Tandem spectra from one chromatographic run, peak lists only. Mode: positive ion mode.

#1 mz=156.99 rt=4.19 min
53.9397/3;72.9377/3;74.9380/29;78.9975/9
92.9484/10;97.0078/25;102.0915/3;106.9921/57
110.0713/3;113.9639/3;115.9641/100;125.0025/84
126.9553/5;133.9745/24

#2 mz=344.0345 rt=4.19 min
133.0758/5;136.0214/9;165.0477/8;177.0479/60
178.0511/5;179.9933/100;180.9957/6;226.2164/39
240.2318/53;241.2358/10;313.0694/5

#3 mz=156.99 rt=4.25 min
53.9397/3;64.0044/3;72.9376/3;74.9380/28
78.9974/7;92.9484/10;97.0078/21;106.9921/48
110.0714/4;113.9637/4;115.9641/100;125.0025/76
126.9552/4;133.9745/23

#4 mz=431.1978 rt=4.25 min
195.0912/9;220.0866/100;221.0905/9;237.1130/21
313.1440/51;314.1472/10;431.1972/85

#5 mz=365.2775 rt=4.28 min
67.0547/4;81.0704/4;95.0859/10;126.0525/88
240.2317/72;241.2355/11;262.2135/38;263.2165/3
307.2717/100;308.2750/15;365.2769/9

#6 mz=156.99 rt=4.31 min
53.9398/3;72.9377/4;74.9381/29;78.9975/8
92.9484/10;97.0079/21;106.9922/46;110.0715/4
113.9639/4;114.9660/3;115.9642/100;125.0026/74
126.9556/4;133.9746/23

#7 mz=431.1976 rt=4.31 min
66.0079/3;66.0111/4;195.0918/10;220.0654/3
220.0868/91;221.0906/10;237.1127/25;313.1444/50
314.1476/9;431.1972/100

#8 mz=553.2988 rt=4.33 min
141.9722/2;152.9095/2;185.0428/8;201.0374/3
275.0751/3;331.0985/15;345.1175/8;387.1631/2
391.2463/9;443.2233/15;470.2743/2;535.2930/3
553.2982/100

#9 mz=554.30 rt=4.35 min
55.9183/2;90.0582/1;145.1023/2;157.0475/3
184.0343/6;185.0418/19;201.0373/10;242.7290/2
259.0789/6;275.0733/6;331.0996/17;332.1030/7
345.1155/3;359.1310/3;373.1458/2;374.1509/2
391.2470/8;392.2506/7;415.1952/3;416.1990/3
455.2264/3;483.2194/17;484.2225/10;535.2885/3
554.3021/100

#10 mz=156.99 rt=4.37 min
72.9377/3;74.9380/30;78.9974/9;92.9484/11
97.0079/24;106.9921/51;110.0715/3;115.9642/100
125.0025/81;126.9553/4;133.9745/25

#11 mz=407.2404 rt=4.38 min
89.0602/7;195.0911/24;212.1180/100;213.1208/30
261.1026/5;271.0778/6;278.2079/5;290.8532/5
294.1223/5;309.1654/8;314.1467/5;328.0952/6
332.2278/5;407.2360/41

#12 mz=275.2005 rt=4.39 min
67.0547/14;69.0704/17;71.0498/22;79.0546/14
81.0703/20;85.0652/19;93.0702/33;95.0858/54
105.0701/34;107.0857/44;109.0649/14;109.1014/22
111.0807/23;119.0856/55;121.1012/48;131.0855/40
133.1011/52;135.0804/43;137.0961/38;143.0855/14
145.1008/29;147.1168/29;157.1012/39;159.1167/62
171.1167/24;173.1322/100;174.1378/20;175.1119/23
177.1279/14;183.1164/19;191.1431/19;199.1477/38
201.1272/20;217.1591/16;257.1898/28;275.2003/42

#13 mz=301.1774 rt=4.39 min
240.2316/100;240.2536/7;241.2350/8;273.8671/5
275.2789/6;301.1764/42

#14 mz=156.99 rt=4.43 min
72.9376/3;74.9380/30;78.9974/7;92.9483/10
97.0078/20;106.9921/45;110.0714/3;113.9637/3
115.9641/100;125.0025/70;126.9551/4;133.9745/24

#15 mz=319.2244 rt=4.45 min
60.0449/6;62.0604/6;85.1015/4;106.8618/4
109.0262/5;140.1707/4;202.0102/4;221.0737/9
226.0204/4;301.1753/4;319.2231/100

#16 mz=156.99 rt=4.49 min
74.9380/31;78.9974/8;92.9483/11;97.0079/23
106.9921/50;110.0714/4;113.9637/3;115.9641/100
125.0025/77;126.9555/3;133.9745/24

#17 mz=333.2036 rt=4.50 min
80.0236/4;301.1427/3;301.1769/100;302.1796/12
333.2012/5

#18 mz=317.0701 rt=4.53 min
60.0450/100;67.0547/8;70.0438/5;81.0744/5
169.0129/4;184.8557/4;266.7745/5;280.2631/8
317.0692/29

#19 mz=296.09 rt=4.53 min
201.0462/20;202.0495/6;217.0412/3;219.0568/100
220.0601/27;235.0517/26;236.0549/7;296.0913/25

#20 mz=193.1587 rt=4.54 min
69.0704/4;81.0703/12;91.0546/5;93.0702/19
95.0858/9;105.0700/8;107.0857/27;107.9601/5
109.1013/7;111.0809/4;119.0856/22;123.0806/10
123.1170/5;133.1011/31;134.1047/5;135.0443/7
135.1168/100;136.1200/9;137.0961/17;147.1166/5
175.1480/47;193.1584/40

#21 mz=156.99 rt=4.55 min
74.9381/30;78.9975/7;92.9484/10;97.0079/21
106.9922/42;110.0716/3;113.9638/3;115.9642/100
125.0026/69;126.9553/3;133.9746/25

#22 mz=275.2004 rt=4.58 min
55.0549/16;67.0548/19;69.0704/17;79.0546/15
81.0703/33;83.0860/16;91.0544/35;93.0701/29
95.0857/27;105.0700/72;107.0858/33;109.0647/4
109.1014/14;117.0702/11;119.0856/59;121.1013/16
131.0854/21;133.1011/100;134.1044/6;135.0806/5
135.1169/4;145.1010/30;147.1167/66;149.0956/5
157.1008/4;159.1164/22;161.1323/15;171.1171/5
173.1326/6;183.1171/4;185.1336/4;208.8839/5
226.8939/4;239.1797/4;257.1898/6;275.2002/73

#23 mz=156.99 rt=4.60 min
74.9380/30;78.9974/7;92.9484/11;97.0079/19
106.9921/42;115.9641/100;125.0025/67;133.9745/24

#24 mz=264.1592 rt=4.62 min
57.0705/15;93.0338/4;95.0494/22;111.0441/12
123.0440/96;124.0470/5;149.0231/24;166.0496/100
167.0530/7;264.1587/15

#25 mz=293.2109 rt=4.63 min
55.0548/25;57.0342/12;64.0505/51;64.0543/42
67.0547/43;69.0704/39;79.0546/41;81.0703/100
83.0859/38;91.0546/30;93.0700/48;95.0494/29
95.0860/68;97.0650/12;105.0700/34;107.0857/43
109.0647/60;109.1012/48;117.0703/11;119.0856/49
121.1012/47;123.0802/26;131.0854/34;133.1008/50
135.1167/28;137.0957/28;145.1005/25;147.1169/36
149.0960/14;149.1326/10;159.1169/26;173.1324/25
219.0570/12;219.1736/11;275.2002/39;293.2122/14

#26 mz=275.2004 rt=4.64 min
55.0547/20;57.0340/11;67.0547/31;69.0704/24
79.0546/26;81.0703/49;83.0859/16;91.0545/50
93.0700/34;95.0858/34;105.0700/82;107.0857/28
109.0647/14;109.1012/23;117.0697/12;119.0855/85
121.1011/24;123.0805/12;131.0852/25;133.1010/99
134.1041/9;135.0802/13;135.1166/11;145.1009/31
147.1166/74;149.0959/19;157.1010/12;159.1167/28
161.1319/19;163.1114/10;171.1169/9;173.1323/23
183.1163/12;191.1425/9;257.1895/13;275.2001/100

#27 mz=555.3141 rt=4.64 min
259.0787/2;393.2605/2;537.3012/8;541.2785/1
555.3132/100

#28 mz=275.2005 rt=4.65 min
55.0548/22;57.0340/11;67.0548/51;69.0705/29
79.0547/28;81.0703/63;83.0858/19;91.0546/54
93.0702/51;95.0858/50;105.0701/93;107.0856/40
109.0649/14;109.1014/21;117.0700/15;119.0856/91
120.0890/14;121.1012/30;123.0805/12;131.0855/27
133.1011/100;134.1044/21;135.0802/14;135.1170/15
145.1012/30;147.1167/85;148.1198/17;149.0960/24
157.1010/14;159.1171/27;161.1320/27;163.1115/10
171.1168/14;173.1329/28;257.1886/15;275.2001/85

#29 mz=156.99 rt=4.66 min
74.9380/30;78.9974/6;92.9484/10;97.0079/18
106.9921/39;115.9641/100;125.0025/60;133.9745/24

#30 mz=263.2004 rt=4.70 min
55.0547/13;57.0705/10;69.0704/13;79.0548/4
81.0703/43;83.0492/3;85.0651/6;93.0701/28
95.0492/9;95.0858/27;97.1011/6;101.0597/12
105.0699/5;107.0857/47;109.1012/17;119.0853/6
121.1012/46;123.0442/43;123.1166/11;127.0754/6
133.1010/4;135.1167/28;147.1163/15;149.0231/11
149.0951/4;149.1323/100;150.1357/5;161.1326/4
163.1111/4;163.1481/5;166.0494/44;175.1125/3
203.1790/4;207.1376/5;227.1793/4;263.1995/14

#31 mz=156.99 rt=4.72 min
74.9380/28;78.9974/6;92.9484/10;97.0079/18
106.9921/39;110.0715/3;115.9641/100;125.0025/62
126.9552/3;133.9745/23

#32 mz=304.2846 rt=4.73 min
56.0502/15;57.0704/9;58.0658/15;60.0449/6
71.0859/8;74.0605/23;88.0760/12;118.0861/9
122.0812/28;208.8834/5;226.8930/3;256.2632/100
257.2662/13;286.2743/6;304.2844/84

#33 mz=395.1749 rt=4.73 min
98.0966/100;99.0998/5;182.1536/14;311.1165/53
312.1193/6

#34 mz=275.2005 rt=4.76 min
55.0548/13;63.8938/5;67.0547/11;69.0703/27
71.0495/5;81.0702/31;83.0860/8;91.0546/47
93.0700/30;95.0857/25;105.0208/7;105.0702/71
107.0855/43;109.0645/8;109.1011/12;117.0698/10
119.0857/60;121.1011/12;131.0851/12;133.1010/100
134.1051/6;135.0809/10;135.1164/11;141.8900/5
145.1013/8;147.1167/62;149.1319/7;159.1165/25
161.1325/24;163.1112/9;173.1329/6;178.0759/5
183.1155/8;226.8931/9;275.1992/49

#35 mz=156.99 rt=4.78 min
74.9380/29;78.9974/6;92.9483/10;97.0078/16
106.9921/35;115.9641/100;125.0024/58;133.9744/23

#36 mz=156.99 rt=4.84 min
74.9380/30;78.9975/6;92.9484/11;97.0078/16
106.9921/37;115.9642/100;125.0025/57;133.9745/24

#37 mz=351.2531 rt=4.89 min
55.0549/16;57.0340/14;67.0548/48;69.0704/23
72.0448/12;79.0546/50;81.0703/70;83.0860/12
91.0545/33;93.0701/90;95.0494/13;95.0859/50
105.0700/64;107.0858/74;109.1013/34;119.0856/83
121.1012/78;131.0854/30;133.1010/82;135.1165/67
145.1009/41;147.1166/93;149.1325/49;151.1115/13
157.1012/13;159.1166/36;161.1322/60;171.1168/27
173.1320/18;175.1482/26;185.1319/26;187.1479/11
199.1480/13;241.1949/25;259.2056/100;260.2080/18

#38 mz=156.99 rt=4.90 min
74.9380/31;78.9974/5;92.9484/11;97.0078/15
106.9921/33;115.9641/100;125.0025/51;133.9745/25

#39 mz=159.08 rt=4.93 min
55.9350/66;70.9583/3;72.0449/37;72.9376/10
73.9454/6;76.9334/34;78.9975/7;88.9688/10
89.9403/4;90.9480/15;94.9439/9;97.0078/20
102.0917/4;105.9347/4;106.9921/41;107.9506/13
113.9637/7;114.9717/11;115.9643/3;117.9357/4
117.9596/100;118.9592/3;125.0025/58;125.9610/9
128.9507/74;135.9452/39;135.9698/22;146.9611/29
153.9557/18;159.0762/8

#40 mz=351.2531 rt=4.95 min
55.0548/14;67.0548/37;69.0704/15;79.0546/36
81.0703/48;83.0860/12;91.0545/35;93.0701/66
95.0858/42;105.0700/49;107.0857/60;109.1015/24
117.0700/15;119.0856/67;121.1011/55;129.0699/10
131.0852/23;133.1011/80;135.1167/62;143.0852/11
145.1010/33;147.1166/92;149.1323/41;157.1009/14
159.1167/36;161.1322/51;162.1357/8;163.1480/10
171.1169/21;173.1324/17;175.1478/19;185.1326/23
199.1471/17;241.1950/25;259.2051/100;260.2089/14

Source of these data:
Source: Euphorbiaceae
Mass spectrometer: Q-Exactive Plus
Preparation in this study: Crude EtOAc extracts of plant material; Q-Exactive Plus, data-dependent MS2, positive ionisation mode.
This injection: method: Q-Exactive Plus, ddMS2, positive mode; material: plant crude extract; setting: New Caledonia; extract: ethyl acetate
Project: New Caledonian Euphorbiaceae part1
